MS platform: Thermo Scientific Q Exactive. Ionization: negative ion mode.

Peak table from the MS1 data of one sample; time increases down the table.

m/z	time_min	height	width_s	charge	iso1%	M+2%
171.066	4.03	3.1e5	7	-	-	-
383.317	4.03	2.8e5	4	-	-	-
211.098	4.03	2.6e5	5	-	-	-
319.132	4.03	2.6e5	4	-	-	-
840.532	4.04	1.5e6	7	1	47	37
231.088	4.04	1.1e6	7	1	14	-
185.118	4.04	9.7e5	4	1	12	-
101.061	4.04	5.8e5	108	-	-	-
297.135	4.04	5.0e5	5	-	-	-
279.101	4.04	4.5e5	3	-	-	-
169.051	4.04	3.8e5	12	-	-	-
293.117	4.04	3.3e5	4	-	-	-
226.122	4.04	2.8e5	4	-	-	-
269.080	4.04	2.7e5	5	-	-	-
251.069	4.04	2.6e5	4	-	-	-
358.297	4.04	2.3e5	4	-	-	-
265.085	4.04	2.3e5	6	-	-	-
203.056	4.04	2.2e5	16	-	-	-
840.577	4.04	1.6e6	5	1	51	17
127.040	4.04	1.1e6	70	-	-	-
333.112	4.04	9.7e5	5	1	18	33
334.252	4.04	7.6e5	5	1	20	36
816.576	4.04	6.1e5	7	-	-	-
97.066	4.04	6.1e5	5	-	-	-
203.093	4.04	4.7e5	5	-	-	-
277.122	4.04	4.7e5	4	-	-	-
199.098	4.04	4.3e5	5	-	-	-
183.066	4.04	3.8e5	8	-	-	-
117.056	4.04	2.4e5	18	-	-	-
143.035	4.04	2.4e5	8	-	-	-
845.569	4.05	3.9e5	7	-	-	-
159.066	4.06	5.7e5	3	-	-	-
147.066	4.06	2.4e5	6	-	-	-
71.014	4.06	1.5e6	15	-	-	-
792.533	4.06	1.1e6	8	1	48	37
313.100	4.06	9.0e5	4	1	11	32
817.580	4.06	3.0e5	7	-	-	-
145.014	4.07	4.2e5	15	-	-	-
218.104	4.08	3.4e5	43	-	-	-
426.186	4.08	4.6e5	10	-	-	-
136.892	4.09	6.6e5	18	-	-	-
135.895	4.09	2.5e5	14	-	-	-
181.062	4.13	3.8e5	14	-	-	-
121.041	4.15	3.2e5	13	-	-	-
208.935	4.27	2.6e5	48	-	-	-
106.041	4.30	2.7e5	2	-	-	-
330.919	4.55	2.9e5	111	-	-	-
106.041	4.58	3.0e5	1	-	-	-
106.041	4.74	3.4e5	1	-	-	-
106.041	5.06	2.1e5	2	-	-	-
171.103	5.18	9.4e5	28	-	-	-
106.041	5.45	2.2e5	3	-	-	-
106.041	5.84	2.2e5	2	-	-	-
514.285	5.91	4.7e5	48	-	-	-
127.017	5.94	2.9e5	26	-	-	-
106.041	6.13	2.1e5	3	-	-	-
945.011	6.13	2.1e5	5	-	-	-
169.070	6.22	4.8e5	73	-	-	-
98.949	6.23	3.0e5	59	-	-	-
201.055	6.29	2.1e5	74	-	-	-
204.043	6.30	1.4e6	77	-	-	-
206.041	6.34	5.0e5	73	-	-	-
803.338	6.38	2.2e5	5	-	-	-
695.334	6.40	5.9e5	80	1	15	-
445.322	6.45	5.0e5	64	-	-	-
479.992	6.45	3.0e5	50	-	-	-
446.653	6.47	3.9e5	50	-	-	-
836.509	6.48	2.1e5	6	-	-	-
840.004	6.50	3.4e5	65	-	-	-
496.328	6.51	2.5e5	54	-	-	-
551.328	6.55	3.4e5	84	-	-	-
677.001	6.59	2.4e5	5	-	-	-
837.342	6.60	4.8e5	46	-	-	-
517.324	6.60	4.3e5	61	-	-	-
944.013	6.60	2.2e5	16	-	-	-
696.665	6.63	4.3e5	51	-	-	-
693.336	6.63	4.3e5	30	-	-	-
783.007	6.63	3.7e5	35	-	-	-
605.663	6.66	2.5e5	11	-	-	-
838.673	6.68	3.9e5	69	-	-	-
496.994	6.69	4.9e5	43	-	-	-
553.325	6.70	3.7e5	76	-	-	-
872.675	6.71	2.1e5	11	-	-	-
427.654	6.74	5.8e5	81	-	-	-
692.671	6.74	2.5e5	17	-	-	-
694.002	6.75	5.4e5	68	-	-	-
836.676	6.75	4.3e5	67	-	-	-
659.332	6.75	2.8e5	19	-	-	-
589.327	6.75	2.2e5	11	-	-	-
481.324	6.76	3.2e5	31	-	-	-
640.333	6.76	2.2e5	18	-	-	-
587.995	6.76	2.1e5	28	-	-	-
482.655	6.77	2.5e5	37	-	-	-
658.667	6.77	2.3e5	20	-	-	-
429.651	6.78	2.4e5	33	-	-	-
515.327	6.79	3.1e5	30	-	-	-
519.320	6.79	2.2e5	7	-	-	-
500.322	6.80	6.4e5	46	-	-	-
428.320	6.80	4.9e5	49	-	-	-
837.508	6.80	2.2e5	7	-	-	-
695.999	6.81	4.9e5	61	-	-	-
552.660	6.81	4.0e5	40	-	-	-
642.330	6.81	2.4e5	23	-	-	-
766.670	6.81	2.4e5	12	-	-	-
801.340	6.81	2.4e5	8	-	-	-
588.661	6.81	2.3e5	7	-	-	-
514.661	6.81	2.2e5	25	-	-	-
835.344	6.81	2.2e5	72	-	-	-
409.321	6.82	2.7e5	48	-	-	-
241.031	6.85	2.6e5	14	-	-	-
226.013	6.86	2.4e5	7	-	-	-
296.617	6.87	4.7e5	4	2	34	-
488.248	6.87	4.0e5	3	-	-	-
208.986	6.87	3.7e5	7	-	-	-
526.295	6.87	3.0e5	4	1	40	-
806.499	6.87	3.0e5	4	1	54	-
605.324	6.87	2.5e5	4	-	-	-
951.544	6.87	2.3e5	3	-	-	-
810.530	6.87	2.2e5	4	1	54	-
949.530	6.87	2.1e5	5	-	-	-
476.279	6.87	9.8e5	4	1	26	-
582.378	6.87	6.2e5	4	1	32	-
544.318	6.87	5.2e5	4	1	26	31
528.309	6.87	5.0e5	4	1	31	-
496.248	6.87	3.8e5	3	-	-	-
410.201	6.87	3.4e5	3	-	-	-
568.268	6.87	3.3e5	5	-	-	-
933.534	6.87	3.0e5	3	1	50	-
457.236	6.87	2.6e5	3	-	-	-
730.003	6.87	2.5e5	10	-	-	-
466.294	6.87	2.3e5	4	-	-	-
576.288	6.87	2.2e5	4	-	-	-
508.340	6.88	5.2e5	4	1	28	-
134.895	6.88	3.1e5	5	-	-	-
319.177	6.88	2.4e5	4	-	-	-
514.285	6.88	1.6e6	4	1	30	17
437.487	6.88	7.0e5	80	-	-	-
166.835	6.88	6.0e5	6	-	-	-
192.067	6.88	5.7e5	5	-	-	-
231.088	6.88	4.5e5	6	-	-	-
305.161	6.88	4.3e5	4	-	-	-
528.286	6.88	3.5e5	4	-	-	-
504.310	6.88	2.8e5	4	-	-	-
313.239	6.88	2.5e5	4	-	-	-
100.004	6.88	2.2e5	6	-	-	-
433.236	6.88	2.2e5	4	-	-	-
524.300	6.89	1.6e6	4	1	32	-
496.269	6.89	6.5e5	5	-	-	-
478.295	6.89	6.5e5	4	1	27	-
571.289	6.89	4.9e5	4	1	27	-
462.287	6.89	4.4e5	4	1	29	-
643.289	6.89	2.3e5	4	-	-	-
411.318	6.89	2.2e5	30	-	-	-
386.481	6.89	2.1e5	20	-	-	-
380.489	6.90	3.8e5	59	-	-	-
97.066	6.90	3.0e5	28	-	-	-
299.223	6.90	2.9e5	5	-	-	-
274.483	6.90	2.9e5	45	-	-	-
229.108	6.90	2.5e5	7	-	-	-
178.051	6.90	5.1e5	7	-	-	-
802.671	6.91	2.6e5	12	-	-	-
517.990	6.91	7.3e5	93	-	-	-
231.078	6.91	2.9e5	4	-	-	-
383.485	6.92	1.0e6	92	-	-	-
353.988	6.92	8.1e5	94	-	-	-
490.490	6.92	7.8e5	86	-	-	-
300.985	6.92	4.0e5	41	-	-	-
498.263	6.92	3.5e5	11	-	-	-
641.664	6.92	3.0e5	4	-	-	-
493.486	6.92	2.2e5	13	-	-	-
444.656	6.92	4.7e5	4	-	-	-
438.485	6.92	4.6e5	73	-	-	-
514.994	6.92	3.2e5	50	-	-	-
622.000	6.92	2.1e5	16	-	-	-
250.977	6.93	1.7e6	90	-	-	-
489.491	6.93	8.8e5	81	-	-	-
384.484	6.93	8.3e5	74	-	-	-
426.989	6.93	4.8e5	75	-	-	-
783.672	6.93	3.8e5	9	-	-	-
127.017	6.93	3.1e5	58	-	-	-
481.989	6.93	3.1e5	11	-	-	-
304.979	6.93	3.0e5	16	-	-	-
802.005	6.93	3.0e5	8	-	-	-
550.664	6.93	2.7e5	3	-	-	-
408.655	6.93	2.7e5	9	-	-	-
70.965	6.93	2.3e5	7	-	-	-
143.035	6.93	2.3e5	39	-	-	-
360.978	6.93	2.2e5	10	-	-	-
464.987	6.93	1.4e6	97	1	27	-
407.990	6.93	1.2e6	81	-	-	-
327.486	6.93	1.1e6	93	-	-	-
515.993	6.93	9.1e5	91	-	-	-
302.982	6.93	6.3e5	62	-	-	-
146.967	6.93	5.3e5	94	-	-	-
551.994	6.93	4.3e5	46	-	-	-
385.482	6.93	4.1e5	63	-	-	-
434.491	6.93	4.1e5	82	-	-	-
285.208	6.93	3.6e5	9	-	-	-
443.991	6.93	3.3e5	59	-	-	-
519.987	6.93	3.0e5	52	-	-	-
800.674	6.93	2.5e5	13	-	-	-
410.652	6.93	2.4e5	31	-	-	-
569.995	6.93	2.4e5	16	-	-	-
604.997	6.93	2.1e5	33	-	-	-
461.991	6.94	9.6e5	93	-	-	-
784.337	6.94	3.5e5	4	-	-	-
480.657	6.94	3.2e5	11	-	-	-
839.005	6.94	3.2e5	9	-	-	-
447.319	6.94	3.2e5	10	-	-	-
406.991	6.94	2.9e5	46	-	-	-
518.988	6.94	2.7e5	12	-	-	-
498.991	6.95	9.9e5	72	-	-	-
410.985	6.95	7.7e5	86	-	-	-
352.989	6.95	5.2e5	55	-	-	-
276.480	6.95	4.8e5	74	-	-	-
837.008	6.95	3.2e5	8	-	-	-
405.993	6.95	3.0e5	30	-	-	-
543.493	6.95	2.9e5	45	-	-	-
462.324	6.95	2.7e5	29	-	-	-
606.330	6.95	2.4e5	11	-	-	-
501.654	6.95	2.4e5	26	-	-	-
305.977	6.95	9.3e5	86	-	-	-
463.655	6.95	2.8e5	39	-	-	-
252.974	6.96	5.8e5	82	-	-	-
277.479	6.96	3.4e5	55	-	-	-
425.657	6.96	2.6e5	18	-	-	-
108.920	6.96	1.6e6	97	-	-	-
246.983	6.96	1.5e6	92	-	-	-
381.488	6.96	8.1e5	90	-	-	-
497.660	6.96	6.9e5	86	-	-	-
110.917	6.96	6.2e5	78	-	-	-
428.986	6.96	4.2e5	36	-	-	-
492.487	6.96	3.5e5	89	-	-	-
464.321	6.96	2.7e5	58	-	-	-
172.098	6.96	2.6e5	20	-	-	-
382.487	6.97	1.1e6	91	-	-	-
499.657	6.97	8.0e5	94	-	-	-
500.988	6.97	4.5e5	11	-	-	-
516.659	6.97	4.5e5	62	-	-	-
426.323	6.97	4.2e5	5	-	-	-
326.488	6.97	3.4e5	10	-	-	-
659.998	6.97	2.4e5	30	-	-	-
766.004	6.97	2.3e5	8	-	-	-
106.923	6.97	1.7e6	91	-	-	-
199.970	6.97	1.1e6	103	-	-	-
127.944	6.97	1.1e6	62	-	-	-
91.967	6.97	1.0e6	88	-	-	-
466.984	6.97	4.6e5	84	-	-	-
178.950	6.97	2.4e5	14	-	-	-
498.325	6.98	8.8e5	80	-	-	-
435.490	6.98	7.0e5	80	-	-	-
553.991	6.98	2.9e5	50	-	-	-
697.331	6.98	2.8e5	9	-	-	-
413.981	6.98	2.6e5	44	-	-	-
767.336	6.98	2.1e5	15	-	-	-
408.988	6.98	8.8e5	93	-	-	-
488.493	6.98	6.1e5	94	-	-	-
487.494	6.98	3.5e5	82	-	-	-
164.012	6.98	2.8e5	12	-	-	-
481.324	6.98	2.6e5	4	-	-	-
359.979	6.98	2.5e5	13	-	-	-
544.492	6.98	2.4e5	23	-	-	-
439.484	6.98	2.4e5	12	-	-	-
331.480	6.99	1.3e6	86	-	-	-
358.981	6.99	9.4e5	89	-	-	-
436.488	6.99	8.7e5	87	-	-	-
516.991	6.99	5.3e5	12	-	-	-
445.988	6.99	4.8e5	88	-	-	-
159.025	6.99	4.2e5	11	-	-	-
839.339	6.99	3.4e5	9	-	-	-
640.999	6.99	2.9e5	7	-	-	-
458.996	6.99	2.8e5	40	-	-	-
782.340	6.99	2.7e5	9	-	-	-
542.495	6.99	2.5e5	38	-	-	-
568.996	6.99	2.5e5	10	-	-	-
837.507	6.99	2.3e5	5	-	-	-
588.660	6.99	2.3e5	3	-	-	-
411.984	6.99	8.7e5	88	-	-	-
838.007	6.99	7.0e5	8	-	-	-
694.667	6.99	5.7e5	8	1	20	-
275.481	6.99	4.6e5	71	-	-	-
785.003	6.99	4.5e5	6	-	-	-
570.993	6.99	2.7e5	5	-	-	-
785.669	6.99	2.5e5	30	-	-	-
412.982	6.99	2.4e5	8	-	-	-
518.656	6.99	2.4e5	10	-	-	-
321.238	6.99	2.3e5	12	-	-	-
459.994	6.99	2.3e5	33	-	-	-
786.335	6.99	2.2e5	9	-	-	-
299.986	7.00	1.2e6	97	-	-	-
460.993	7.00	1.2e6	97	-	-	-
203.043	7.00	4.8e5	12	-	-	-
357.982	7.00	1.2e6	108	-	-	-
464.302	7.00	8.1e5	12	1	28	-
491.488	7.00	6.0e5	99	-	-	-
513.996	7.00	3.8e5	81	-	-	-
597.495	7.00	2.6e5	14	-	-	-
159.086	7.01	8.0e5	25	-	-	-
319.241	7.01	6.9e5	13	1	24	-
332.479	7.01	6.0e5	74	-	-	-
836.010	7.01	4.6e5	8	-	-	-
623.997	7.01	3.1e5	12	-	-	-
333.477	7.01	2.1e5	12	-	-	-
144.030	7.01	1.1e6	17	-	-	-
596.496	7.01	2.7e5	29	-	-	-
94.991	7.01	2.1e5	17	-	-	-
223.038	7.02	2.5e5	11	-	-	-
145.070	7.02	5.5e5	20	-	-	-
146.046	7.02	3.2e5	12	-	-	-
131.035	7.03	1.5e6	17	-	-	-
158.082	7.03	1.1e6	24	-	-	-
102.020	7.03	5.1e5	14	-	-	-
291.210	7.03	3.8e5	14	-	-	-
139.043	7.03	2.6e5	12	-	-	-
127.017	7.03	2.5e5	3	-	-	-
105.019	7.03	2.9e5	15	-	-	-
147.049	7.03	2.1e5	10	-	-	-
215.093	7.04	6.1e5	36	-	-	-
103.023	7.04	4.8e5	14	-	-	-
598.494	7.04	2.2e5	13	-	-	-
112.999	7.05	2.4e5	26	-	-	-
100.040	7.06	3.3e5	20	-	-	-
173.082	7.07	5.4e5	23	-	-	-
137.001	7.07	3.1e5	9	-	-	-
146.028	7.07	2.4e5	11	-	-	-
198.954	7.07	4.7e5	11	-	-	-
201.077	7.07	3.5e5	23	-	-	-
187.098	7.08	6.0e5	29	-	-	-
157.051	7.08	4.1e5	25	-	-	-
117.056	7.08	3.4e5	41	-	-	-
102.028	7.08	3.3e5	11	-	-	-
143.071	7.09	1.7e6	13	-	-	-
208.065	7.09	3.3e5	9	-	-	-
200.932	7.09	2.3e5	14	-	-	-
159.066	7.09	8.1e5	32	-	-	-
216.981	7.09	3.8e5	14	-	-	-
144.067	7.10	5.6e5	19	-	-	-
148.864	7.10	3.2e5	11	-	-	-
88.004	7.10	9.4e5	24	-	-	-
330.919	7.11	4.9e5	10	-	-	-
252.942	7.11	2.8e5	9	-	-	-
144.870	7.11	9.8e5	13	-	-	-
146.867	7.11	9.6e5	13	-	-	-
132.954	7.11	3.2e5	65	-	-	-
161.046	7.11	2.4e5	23	-	-	-
332.916	7.11	2.3e5	9	-	-	-
312.909	7.11	2.2e5	8	-	-	-
87.009	7.12	1.7e6	55	-	-	-
77.015	7.12	8.5e5	23	-	-	-
96.922	7.12	8.4e5	19	-	-	-
74.025	7.12	3.5e5	5	-	-	-
171.066	7.12	3.3e5	27	-	-	-
108.902	7.12	2.9e5	17	-	-	-
90.019	7.12	5.0e5	36	-	-	-
72.993	7.12	2.4e5	66	-	-	-
99.009	7.13	6.7e5	7	-	-	-
208.935	7.13	9.4e5	4	-	-	-
317.162	7.13	8.1e5	7	1	21	-
210.932	7.13	4.9e5	4	-	-	-
155.911	7.14	2.6e5	6	-	-	-
125.900	7.14	2.5e5	4	-	-	-
220.971	7.14	2.1e5	7	-	-	-
166.835	7.14	1.0e6	5	-	-	-
150.056	7.14	8.7e5	10	-	-	-
128.999	7.14	2.2e5	15	-	-	-
165.837	7.14	2.2e5	7	-	-	-
166.051	7.15	3.4e5	26	-	-	-
204.043	7.16	1.2e6	8	-	-	-
256.040	7.16	5.3e5	8	-	-	-
105.038	7.16	4.6e5	51	-	-	-
167.066	7.16	4.5e5	59	-	-	-
168.832	7.16	4.0e5	6	-	-	-
168.914	7.16	2.8e5	14	-	-	-
185.082	7.16	2.4e5	27	-	-	-
137.024	7.17	2.8e5	63	-	-	-
319.140	7.17	2.5e5	10	-	-	-
339.123	7.17	2.4e5	7	-	-	-
272.035	7.17	2.4e5	7	-	-	-
152.884	7.17	2.2e5	12	-	-	-
142.051	7.17	2.2e5	24	-	-	-
191.020	7.17	6.1e5	10	-	-	-
127.040	7.17	5.5e5	27	-	-	-
94.965	7.17	5.5e5	20	-	-	-
98.025	7.17	5.4e5	32	-	-	-
235.073	7.17	4.5e5	7	-	-	-
256.236	7.19	7.3e5	59	-	-	-
322.077	7.19	5.4e5	6	-	-	-
281.249	7.19	5.0e5	66	-	-	-
227.087	7.19	2.6e5	39	-	-	-
311.040	7.19	2.4e5	6	-	-	-
280.043	7.19	7.7e5	8	-	-	-
224.068	7.19	5.2e5	9	1	15	-
74.025	7.19	3.9e5	7	-	-	-
175.025	7.19	2.8e5	7	-	-	-
112.040	7.19	2.6e5	27	-	-	-
194.956	7.19	2.5e5	19	-	-	-
243.124	7.19	2.5e5	13	-	-	-
259.119	7.19	2.4e5	16	-	-	-
250.049	7.19	2.2e5	6	-	-	-
299.187	7.19	2.2e5	10	-	-	-
